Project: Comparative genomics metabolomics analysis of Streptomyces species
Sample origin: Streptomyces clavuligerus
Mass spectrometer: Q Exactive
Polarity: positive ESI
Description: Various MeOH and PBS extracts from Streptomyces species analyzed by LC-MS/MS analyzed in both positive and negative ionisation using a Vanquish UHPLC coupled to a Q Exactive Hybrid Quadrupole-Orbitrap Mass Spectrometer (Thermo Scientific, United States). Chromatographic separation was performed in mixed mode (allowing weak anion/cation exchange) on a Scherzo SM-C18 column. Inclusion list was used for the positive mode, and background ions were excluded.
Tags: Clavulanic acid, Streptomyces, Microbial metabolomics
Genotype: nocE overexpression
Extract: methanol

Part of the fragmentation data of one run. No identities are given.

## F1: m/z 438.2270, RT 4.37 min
70.0659	999
183.1493	22
210.0795	112
229.1548	941

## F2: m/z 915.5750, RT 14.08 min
71.0862	77
79.0548	126
81.0337	65
81.0704	216
83.0611	67
83.0859	67
91.0546	173
91.9227	110
93.0705	175
95.0494	74
95.0861	216
97.0651	65
97.1018	96
107.0858	124
109.1015	133
119.0857	81
121.1013	88
123.0425	58
125.0959	94
131.0855	66
133.1003	67
145.1017	60
149.1320	66
181.0471	67
335.2181	156
410.9565	67
470.3680	64
587.3572	75
599.3661	72
827.4870	91
897.5819	69
915.5833	999

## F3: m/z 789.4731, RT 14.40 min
79.0549	58
81.0706	97
91.9232	136
93.0702	59
95.0860	113
97.1012	63
103.9688	45
109.1017	108
147.1171	44
184.0725	59
193.0218	47
277.2157	66
702.5713	65
789.4631	999

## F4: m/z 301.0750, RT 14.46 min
70.0661	111
81.0708	45
91.9202	72
93.0709	35
95.0863	74
107.0861	50
119.0858	47
130.0656	49
135.1172	42
204.0666	54
208.1111	43
227.1183	98
229.2456	36
301.0761	999

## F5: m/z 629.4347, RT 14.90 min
79.0551	55
81.0705	106
88.9718	38
93.0708	44
95.0494	42
95.0860	88
99.0809	45
105.0705	71
107.0857	47
109.1017	82
119.0767	42
119.0856	67
121.1013	61
123.0420	82
137.0573	40
175.1496	43
179.1429	61
237.1103	132
247.1303	121
263.1252	82
266.0459	38
333.2021	57
611.4387	37
629.4387	999

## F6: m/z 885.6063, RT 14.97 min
79.0548	509
81.0705	843
91.0547	888
93.0706	850
95.0861	851
97.1019	371
105.0704	483
109.1016	999
123.0428	367
133.1015	602
137.8920	387
236.1814	425
335.2144	437
380.0762	394

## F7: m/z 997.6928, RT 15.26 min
79.0548	223
81.0705	258
83.0859	102
91.0548	113
91.9206	118
93.0702	84
95.0492	79
95.0860	214
105.0702	88
107.0857	110
109.1017	130
119.0855	72
125.0963	81
213.1235	73
283.9223	65
333.2077	86
335.2191	176
351.2105	110
685.4605	192
909.6019	123
997.6958	999

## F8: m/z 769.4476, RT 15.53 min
70.0658	132
81.0703	63
84.0448	58
86.0970	89
192.0213	45
212.0307	49
326.1185	49
573.0161	62
628.5346	103
769.4451	999

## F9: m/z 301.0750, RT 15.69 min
70.0658	92
72.0816	55
84.0815	55
86.0971	61
114.0553	49
125.0688	128
133.1015	39
138.0547	44
181.0978	51
184.0586	58
189.2183	46
196.0944	83
214.9894	44
301.0755	999
